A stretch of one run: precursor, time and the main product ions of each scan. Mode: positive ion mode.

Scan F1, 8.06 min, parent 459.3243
121.099 -> 3;
159.120 -> 4;
179.145 -> 3;
248.159 -> 3;
269.221 -> 4;
297.284 -> 3;
442.274 -> 4;
457.272 -> 7;
457.335 -> 5;
459.323 -> 100

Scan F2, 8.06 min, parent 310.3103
111.022 -> 78;
113.088 -> 93;
114.094 -> 73;
156.108 -> 81;
167.108 -> 90;
193.190 -> 100;
212.165 -> 75;
212.207 -> 86;
235.212 -> 73;
265.258 -> 78

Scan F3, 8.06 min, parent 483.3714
189.115 -> 39;
227.130 -> 29;
229.147 -> 100;
230.149 -> 37;
295.256 -> 73;
296.265 -> 29;
313.278 -> 54;
463.333 -> 26;
465.355 -> 42;
481.367 -> 96

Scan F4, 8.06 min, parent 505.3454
208.136 -> 14;
213.150 -> 20;
223.177 -> 31;
279.230 -> 17;
290.211 -> 15;
295.226 -> 25;
361.273 -> 28;
471.215 -> 12;
503.338 -> 18;
505.352 -> 100

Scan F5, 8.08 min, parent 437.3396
140.108 -> 2;
154.113 -> 4;
157.127 -> 2;
185.101 -> 2;
298.277 -> 3;
323.196 -> 2;
323.277 -> 2;
435.267 -> 2;
435.339 -> 4;
437.340 -> 100

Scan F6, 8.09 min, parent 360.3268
103.046 -> 66;
105.060 -> 67;
122.080 -> 65;
122.096 -> 100;
148.065 -> 60;
163.073 -> 85;
182.104 -> 51;
266.228 -> 48;
308.839 -> 80;
358.298 -> 64

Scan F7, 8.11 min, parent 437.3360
102.095 -> 86;
123.119 -> 97;
149.059 -> 97;
158.044 -> 93;
190.135 -> 89;
221.164 -> 81;
243.207 -> 100;
275.165 -> 81;
385.340 -> 91;
408.395 -> 86

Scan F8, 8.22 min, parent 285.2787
95.081 -> 100;
183.000 -> 45;
185.151 -> 64;
193.109 -> 41;
207.089 -> 59;
252.185 -> 77;
266.145 -> 54;
266.231 -> 65;
267.232 -> 45

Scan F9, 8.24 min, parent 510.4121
95.082 -> 20;
123.084 -> 17;
170.118 -> 83;
213.152 -> 18;
228.160 -> 99;
278.219 -> 17;
323.296 -> 100;
324.301 -> 70;
507.365 -> 37;
508.375 -> 48

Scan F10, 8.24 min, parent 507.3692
170.114 -> 48;
228.157 -> 20;
229.150 -> 16;
235.127 -> 26;
249.146 -> 19;
257.204 -> 12;
263.168 -> 14;
323.293 -> 30;
504.362 -> 16;
507.366 -> 100

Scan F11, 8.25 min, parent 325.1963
151.133 -> 14;
158.143 -> 18;
161.140 -> 18;
170.157 -> 21;
217.150 -> 13;
256.280 -> 15;
265.252 -> 30;
267.245 -> 13;
309.044 -> 12;
325.201 -> 100

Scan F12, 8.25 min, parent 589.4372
179.146 -> 22;
185.140 -> 23;
277.216 -> 64;
278.208 -> 26;
289.179 -> 46;
295.229 -> 39;
306.200 -> 100;
307.204 -> 26;
586.381 -> 26;
587.394 -> 25

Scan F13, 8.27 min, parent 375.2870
83.038 -> 9;
137.093 -> 10;
195.122 -> 8;
256.195 -> 7;
292.198 -> 11;
300.260 -> 7;
357.198 -> 6;
358.941 -> 7;
373.278 -> 7;
375.283 -> 100

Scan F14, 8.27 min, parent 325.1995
155.082 -> 8;
196.172 -> 9;
249.223 -> 8;
256.233 -> 5;
272.185 -> 7;
273.131 -> 6;
281.193 -> 9;
285.268 -> 8;
323.185 -> 5;
325.202 -> 100

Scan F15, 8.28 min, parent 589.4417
277.215 -> 100;
278.216 -> 22;
289.182 -> 28;
291.203 -> 17;
295.227 -> 44;
296.187 -> 14;
306.204 -> 56;
319.214 -> 14;
587.338 -> 16;
587.375 -> 14

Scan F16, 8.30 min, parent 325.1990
129.084 -> 8;
151.108 -> 9;
204.131 -> 11;
209.139 -> 9;
256.268 -> 9;
259.199 -> 8;
265.211 -> 9;
289.174 -> 7;
323.301 -> 23;
325.200 -> 100

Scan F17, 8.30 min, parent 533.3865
111.080 -> 40;
195.103 -> 77;
224.200 -> 100;
251.215 -> 95;
252.201 -> 39;
279.227 -> 44;
280.229 -> 34;
357.231 -> 39;
531.385 -> 41;
531.425 -> 48

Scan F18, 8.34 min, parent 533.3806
95.085 -> 7;
142.133 -> 13;
224.205 -> 13;
251.214 -> 11;
265.237 -> 10;
269.218 -> 9;
277.213 -> 14;
472.361 -> 9;
531.407 -> 7;
533.384 -> 100

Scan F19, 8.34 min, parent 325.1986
123.118 -> 12;
152.035 -> 11;
165.107 -> 14;
189.113 -> 11;
229.178 -> 11;
249.198 -> 13;
251.216 -> 11;
291.200 -> 14;
323.222 -> 14;
325.200 -> 100

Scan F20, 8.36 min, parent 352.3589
168.136 -> 2;
175.157 -> 3;
177.124 -> 2;
184.175 -> 3;
233.066 -> 2;
237.985 -> 2;
268.267 -> 3;
279.232 -> 2;
331.324 -> 2;
352.356 -> 100

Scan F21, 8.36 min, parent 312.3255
135.107 -> 67;
138.065 -> 85;
143.074 -> 77;
152.102 -> 71;
168.096 -> 58;
197.113 -> 65;
255.224 -> 58;
293.213 -> 58;
294.208 -> 58;
310.306 -> 100

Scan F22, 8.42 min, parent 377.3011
111.126 -> 7;
121.058 -> 3;
150.067 -> 2;
247.164 -> 6;
277.189 -> 6;
306.187 -> 6;
308.213 -> 3;
375.260 -> 8;
375.299 -> 4;
377.302 -> 100

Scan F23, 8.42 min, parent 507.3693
92.061 -> 6;
119.061 -> 7;
162.092 -> 7;
209.161 -> 7;
227.139 -> 7;
249.141 -> 13;
277.207 -> 11;
337.297 -> 8;
504.415 -> 11;
507.368 -> 100

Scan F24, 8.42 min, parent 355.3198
95.083 -> 87;
97.100 -> 58;
141.093 -> 59;
165.164 -> 61;
181.159 -> 55;
245.224 -> 97;
263.241 -> 100;
281.252 -> 92;
353.360 -> 57;
355.318 -> 62

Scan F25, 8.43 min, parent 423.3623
87.048 -> 18;
107.082 -> 19;
123.116 -> 26;
191.183 -> 18;
217.201 -> 18;
236.129 -> 17;
327.272 -> 66;
339.253 -> 20;
421.340 -> 67;
423.368 -> 100

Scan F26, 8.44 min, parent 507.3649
200.138 -> 23;
207.132 -> 18;
225.198 -> 21;
227.129 -> 36;
251.213 -> 28;
323.290 -> 43;
349.239 -> 19;
413.281 -> 21;
505.369 -> 30;
507.366 -> 100

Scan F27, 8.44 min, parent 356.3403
95.089 -> 73;
111.118 -> 68;
125.053 -> 67;
127.082 -> 54;
137.137 -> 52;
153.150 -> 56;
179.166 -> 61;
247.239 -> 57;
263.242 -> 68;
354.364 -> 100

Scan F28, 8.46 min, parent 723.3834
93.071 -> 13;
227.129 -> 11;
375.289 -> 11;
409.303 -> 10;
611.290 -> 18;
667.292 -> 16;
667.335 -> 11;
721.430 -> 19;
721.529 -> 18;
723.391 -> 100

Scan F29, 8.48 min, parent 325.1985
109.105 -> 12;
183.116 -> 9;
247.237 -> 3;
307.203 -> 5;
323.225 -> 9;
323.257 -> 6;
323.289 -> 14;
323.363 -> 3;
325.198 -> 100

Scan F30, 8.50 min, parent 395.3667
81.070 -> 19;
85.098 -> 16;
146.106 -> 17;
147.102 -> 19;
159.118 -> 23;
161.131 -> 22;
199.152 -> 27;
241.190 -> 15;
393.294 -> 16;
395.362 -> 100

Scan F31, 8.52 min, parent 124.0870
124.014 -> 7;
124.046 -> 14;
124.087 -> 100

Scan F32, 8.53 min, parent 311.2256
95.094 -> 69;
126.092 -> 57;
136.125 -> 56;
149.141 -> 72;
172.131 -> 61;
179.157 -> 72;
189.124 -> 87;
284.091 -> 73;
292.306 -> 100;
309.210 -> 75

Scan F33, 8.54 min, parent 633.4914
277.214 -> 37;
337.260 -> 57;
339.283 -> 62;
351.250 -> 78;
352.247 -> 38;
353.247 -> 74;
615.488 -> 100;
616.503 -> 40;
631.394 -> 42;
631.479 -> 45

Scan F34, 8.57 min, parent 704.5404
238.146 -> 41;
263.162 -> 73;
277.185 -> 41;
295.234 -> 41;
310.241 -> 81;
320.220 -> 53;
351.222 -> 41;
392.318 -> 100;
410.323 -> 48;
702.534 -> 46

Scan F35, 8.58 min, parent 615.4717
177.126 -> 30;
235.128 -> 28;
279.245 -> 28;
317.190 -> 32;
319.228 -> 25;
321.235 -> 51;
322.247 -> 26;
333.199 -> 36;
335.229 -> 100;
613.447 -> 92

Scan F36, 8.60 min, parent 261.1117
227.146 -> 10;
246.599 -> 8;
261.114 -> 100

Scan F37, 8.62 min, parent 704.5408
238.217 -> 31;
263.156 -> 23;
266.208 -> 33;
277.179 -> 21;
311.238 -> 26;
375.290 -> 21;
409.303 -> 24;
410.323 -> 45;
701.504 -> 25;
704.537 -> 100

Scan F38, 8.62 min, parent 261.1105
259.095 -> 6;
261.112 -> 100

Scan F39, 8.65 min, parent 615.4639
195.106 -> 47;
219.183 -> 42;
317.211 -> 36;
321.232 -> 49;
333.199 -> 46;
334.201 -> 69;
335.213 -> 85;
339.272 -> 41;
613.425 -> 100;
613.482 -> 58

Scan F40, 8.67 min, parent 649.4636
249.110 -> 45;
277.211 -> 14;
337.111 -> 26;
365.248 -> 15;
505.309 -> 15;
505.346 -> 18;
646.478 -> 19;
647.436 -> 26;
647.485 -> 43;
649.457 -> 100

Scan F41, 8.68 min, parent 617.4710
249.173 -> 7;
317.201 -> 10;
321.238 -> 24;
330.211 -> 7;
332.203 -> 8;
335.226 -> 17;
361.209 -> 11;
615.356 -> 9;
615.467 -> 41;
617.469 -> 100

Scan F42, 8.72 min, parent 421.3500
120.083 -> 22;
130.121 -> 22;
145.102 -> 20;
158.115 -> 21;
175.153 -> 21;
217.161 -> 100;
243.157 -> 21;
274.248 -> 22;
293.124 -> 56;
319.223 -> 24

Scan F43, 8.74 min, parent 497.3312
85.107 -> 32;
127.073 -> 28;
137.066 -> 27;
213.152 -> 86;
224.203 -> 100;
242.202 -> 35;
323.304 -> 85;
462.383 -> 27;
463.164 -> 27;
495.382 -> 36

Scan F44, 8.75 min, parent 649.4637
185.129 -> 19;
277.211 -> 20;
291.201 -> 19;
433.318 -> 34;
433.362 -> 19;
505.384 -> 17;
631.502 -> 18;
646.475 -> 19;
647.502 -> 61;
649.462 -> 100

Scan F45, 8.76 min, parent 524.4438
128.106 -> 33;
154.122 -> 40;
209.125 -> 19;
211.140 -> 19;
224.198 -> 100;
225.206 -> 30;
242.209 -> 87;
260.224 -> 68;
506.452 -> 31;
507.435 -> 18

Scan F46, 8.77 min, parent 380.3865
109.104 -> 15;
114.127 -> 20;
133.086 -> 19;
140.109 -> 17;
178.164 -> 20;
184.164 -> 16;
240.235 -> 14;
240.271 -> 15;
243.167 -> 16;
380.385 -> 100

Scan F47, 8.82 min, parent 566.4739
224.201 -> 73;
226.179 -> 75;
252.221 -> 51;
264.192 -> 79;
281.218 -> 41;
286.234 -> 60;
323.267 -> 49;
447.390 -> 39;
564.444 -> 80;
564.474 -> 100

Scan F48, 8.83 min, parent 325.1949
91.056 -> 76;
93.071 -> 100;
127.105 -> 60;
247.227 -> 99;
271.147 -> 60;
306.324 -> 81;
323.260 -> 46

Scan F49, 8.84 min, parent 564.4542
192.138 -> 34;
210.152 -> 33;
243.217 -> 30;
279.243 -> 47;
280.256 -> 22;
285.244 -> 27;
290.212 -> 28;
308.220 -> 42;
310.266 -> 22;
564.452 -> 100

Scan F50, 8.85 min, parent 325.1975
125.099 -> 6;
175.076 -> 8;
183.105 -> 10;
277.204 -> 5;
291.193 -> 7;
293.203 -> 6;
296.322 -> 8;
305.242 -> 7;
305.307 -> 6;
325.201 -> 100

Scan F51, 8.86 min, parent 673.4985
153.128 -> 8;
250.181 -> 7;
335.217 -> 10;
382.299 -> 6;
393.308 -> 13;
394.296 -> 7;
560.397 -> 8;
671.483 -> 15;
671.525 -> 8;
673.496 -> 100

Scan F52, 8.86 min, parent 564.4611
109.098 -> 27;
192.138 -> 24;
210.156 -> 64;
279.240 -> 63;
284.212 -> 29;
290.203 -> 24;
308.227 -> 53;
323.308 -> 22;
327.232 -> 35;
564.454 -> 100

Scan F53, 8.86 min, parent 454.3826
109.101 -> 16;
110.104 -> 17;
172.133 -> 100;
173.121 -> 16;
188.158 -> 29;
214.145 -> 15;
214.173 -> 23;
235.170 -> 16;
265.253 -> 25;
334.304 -> 18

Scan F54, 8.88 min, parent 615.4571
277.223 -> 7;
321.245 -> 6;
321.279 -> 6;
331.185 -> 10;
333.205 -> 13;
334.210 -> 5;
335.259 -> 5;
337.276 -> 6;
613.444 -> 22;
615.457 -> 100

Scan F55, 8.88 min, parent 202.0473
87.020 -> 13;
154.966 -> 7;
202.047 -> 100

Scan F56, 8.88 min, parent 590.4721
192.136 -> 30;
202.124 -> 9;
208.134 -> 13;
210.149 -> 19;
220.134 -> 12;
262.220 -> 8;
290.210 -> 26;
308.195 -> 9;
308.224 -> 21;
590.478 -> 100

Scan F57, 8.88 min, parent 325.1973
156.015 -> 8;
209.127 -> 5;
238.234 -> 4;
307.217 -> 6;
323.185 -> 4;
323.238 -> 4;
323.268 -> 13;
325.195 -> 100

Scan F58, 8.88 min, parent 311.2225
109.109 -> 37;
159.105 -> 30;
165.085 -> 37;
189.122 -> 30;
205.124 -> 27;
223.131 -> 39;
275.163 -> 27;
275.255 -> 45;
277.195 -> 29;
293.212 -> 100

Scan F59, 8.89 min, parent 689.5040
227.161 -> 41;
275.226 -> 38;
406.286 -> 36;
407.326 -> 40;
545.367 -> 35;
559.407 -> 40;
563.371 -> 34;
577.403 -> 48;
687.478 -> 78;
687.534 -> 100

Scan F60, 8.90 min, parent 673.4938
335.190 -> 8;
335.217 -> 8;
378.315 -> 5;
391.248 -> 8;
392.273 -> 5;
393.316 -> 9;
394.285 -> 12;
559.376 -> 7;
671.483 -> 13;
673.497 -> 100

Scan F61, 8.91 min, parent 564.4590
166.157 -> 29;
211.131 -> 51;
246.224 -> 30;
269.235 -> 29;
279.243 -> 35;
326.202 -> 30;
326.230 -> 32;
561.384 -> 40;
562.460 -> 32;
564.457 -> 100

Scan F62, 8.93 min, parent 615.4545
321.238 -> 9;
321.281 -> 15;
332.214 -> 9;
333.158 -> 11;
333.196 -> 23;
334.208 -> 9;
337.278 -> 10;
353.256 -> 9;
613.461 -> 13;
615.450 -> 100

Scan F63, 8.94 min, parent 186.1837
143.132 -> 9;
179.976 -> 3;
186.185 -> 100

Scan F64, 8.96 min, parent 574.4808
119.084 -> 18;
209.080 -> 15;
277.218 -> 18;
289.176 -> 16;
291.190 -> 17;
294.216 -> 23;
571.427 -> 18;
572.409 -> 36;
572.473 -> 27;
574.487 -> 100

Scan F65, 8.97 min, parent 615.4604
79.046 -> 7;
229.185 -> 11;
311.199 -> 11;
323.231 -> 7;
333.203 -> 16;
335.226 -> 8;
337.221 -> 7;
426.356 -> 9;
598.405 -> 7;
615.454 -> 100

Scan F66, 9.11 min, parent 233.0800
232.129 -> 11;
232.997 -> 13;
233.023 -> 30;
233.078 -> 100;
233.229 -> 10

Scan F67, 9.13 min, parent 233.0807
105.069 -> 14;
233.078 -> 100

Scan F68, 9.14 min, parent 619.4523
166.079 -> 55;
175.111 -> 67;
207.086 -> 69;
207.139 -> 89;
251.115 -> 63;
267.158 -> 91;
337.275 -> 55;
616.451 -> 66;
617.468 -> 100;
617.537 -> 99

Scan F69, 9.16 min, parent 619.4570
107.086 -> 34;
123.120 -> 29;
267.152 -> 48;
275.209 -> 29;
290.198 -> 31;
305.227 -> 38;
335.256 -> 36;
616.479 -> 65;
617.427 -> 67;
617.483 -> 100

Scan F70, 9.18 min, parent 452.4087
97.096 -> 18;
100.109 -> 19;
208.172 -> 12;
216.129 -> 11;
278.250 -> 20;
296.262 -> 12;
378.335 -> 21;
434.362 -> 11;
450.240 -> 11;
452.412 -> 100

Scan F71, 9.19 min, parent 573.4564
95.085 -> 13;
115.075 -> 13;
117.090 -> 16;
175.137 -> 20;
265.245 -> 13;
279.239 -> 12;
291.185 -> 15;
293.212 -> 18;
337.105 -> 19;
573.449 -> 100

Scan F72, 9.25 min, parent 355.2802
101.097 -> 32;
180.137 -> 21;
205.190 -> 33;
222.006 -> 18;
222.128 -> 8;
240.051 -> 21;
324.057 -> 5;
353.206 -> 25;
353.366 -> 21;
355.278 -> 100

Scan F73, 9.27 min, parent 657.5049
223.206 -> 24;
251.234 -> 33;
308.230 -> 33;
308.263 -> 100;
326.266 -> 34;
395.292 -> 24;
396.251 -> 20;
551.488 -> 32;
638.500 -> 26;
655.466 -> 31

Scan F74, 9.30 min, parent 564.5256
247.238 -> 18;
265.250 -> 18;
279.232 -> 15;
282.247 -> 13;
282.280 -> 45;
546.473 -> 16;
546.519 -> 37;
547.531 -> 23;
561.487 -> 19;
564.531 -> 100

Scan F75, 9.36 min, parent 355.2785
209.138 -> 46;
261.111 -> 63;
278.227 -> 100;
279.236 -> 88;
294.227 -> 63;
303.349 -> 100

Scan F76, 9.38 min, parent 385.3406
95.091 -> 13;
97.066 -> 30;
109.059 -> 13;
157.093 -> 13;
183.104 -> 14;
273.104 -> 15;
341.291 -> 14;
367.338 -> 22;
383.183 -> 13;
385.339 -> 100

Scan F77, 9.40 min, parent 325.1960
105.864 -> 7;
228.896 -> 12;
255.180 -> 6;
256.258 -> 6;
279.248 -> 10;
281.084 -> 7;
307.256 -> 11;
323.234 -> 9;
325.198 -> 100

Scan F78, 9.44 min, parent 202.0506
106.044 -> 50;
131.121 -> 87;
161.093 -> 55;
182.036 -> 100;
184.122 -> 82

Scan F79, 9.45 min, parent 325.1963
261.894 -> 6;
323.181 -> 12;
325.200 -> 100

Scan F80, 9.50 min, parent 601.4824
295.235 -> 1;
298.245 -> 2;
319.175 -> 1;
319.225 -> 11;
320.210 -> 2;
365.135 -> 1;
447.296 -> 1;
599.398 -> 2;
599.468 -> 11;
601.480 -> 100

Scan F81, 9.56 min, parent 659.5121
125.086 -> 3;
156.171 -> 3;
263.254 -> 4;
308.242 -> 3;
319.184 -> 5;
323.291 -> 4;
375.261 -> 4;
576.312 -> 4;
657.489 -> 32;
659.519 -> 100

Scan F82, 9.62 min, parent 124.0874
124.032 -> 3;
124.087 -> 100

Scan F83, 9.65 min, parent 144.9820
121.966 -> 64;
122.973 -> 13;
131.945 -> 21;
144.981 -> 100

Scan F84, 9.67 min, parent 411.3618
97.096 -> 59;
101.070 -> 61;
130.028 -> 59;
148.060 -> 67;
187.156 -> 86;
283.254 -> 80;
313.280 -> 100;
331.234 -> 65;
335.159 -> 72;
395.148 -> 55

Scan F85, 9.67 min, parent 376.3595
95.059 -> 2;
124.091 -> 8;
149.057 -> 9;
152.113 -> 4;
193.049 -> 6;
264.220 -> 4;
310.914 -> 3;
353.950 -> 6;
376.361 -> 100

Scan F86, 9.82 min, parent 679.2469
243.083 -> 8;
309.215 -> 10;
337.106 -> 43;
338.109 -> 11;
365.129 -> 100;
366.140 -> 17;
422.334 -> 10;
665.478 -> 10;
677.469 -> 13;
677.558 -> 11

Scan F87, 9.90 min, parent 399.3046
82.075 -> 100;
165.117 -> 49;
184.069 -> 62;
259.974 -> 63;
292.182 -> 83;
298.071 -> 60;
381.287 -> 84;
397.259 -> 71;
397.319 -> 51

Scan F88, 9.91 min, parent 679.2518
95.089 -> 4;
119.092 -> 3;
337.062 -> 9;
337.109 -> 62;
337.152 -> 4;
338.110 -> 14;
365.008 -> 3;
365.137 -> 100;
366.137 -> 21;
676.526 -> 5

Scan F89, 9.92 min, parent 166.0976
85.037 -> 14;
124.089 -> 100

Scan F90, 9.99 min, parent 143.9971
84.958 -> 33;
97.069 -> 27;
99.971 -> 19;
105.034 -> 37;
116.972 -> 38;
117.975 -> 21;
121.966 -> 100;
122.021 -> 34;
132.962 -> 28;
133.971 -> 28

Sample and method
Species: Homo sapiens
MS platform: maXis
Clinical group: deceased
Extract: 80% methanol
Treatment: decomposition of donor body outdoors
Material: skin swab
Method: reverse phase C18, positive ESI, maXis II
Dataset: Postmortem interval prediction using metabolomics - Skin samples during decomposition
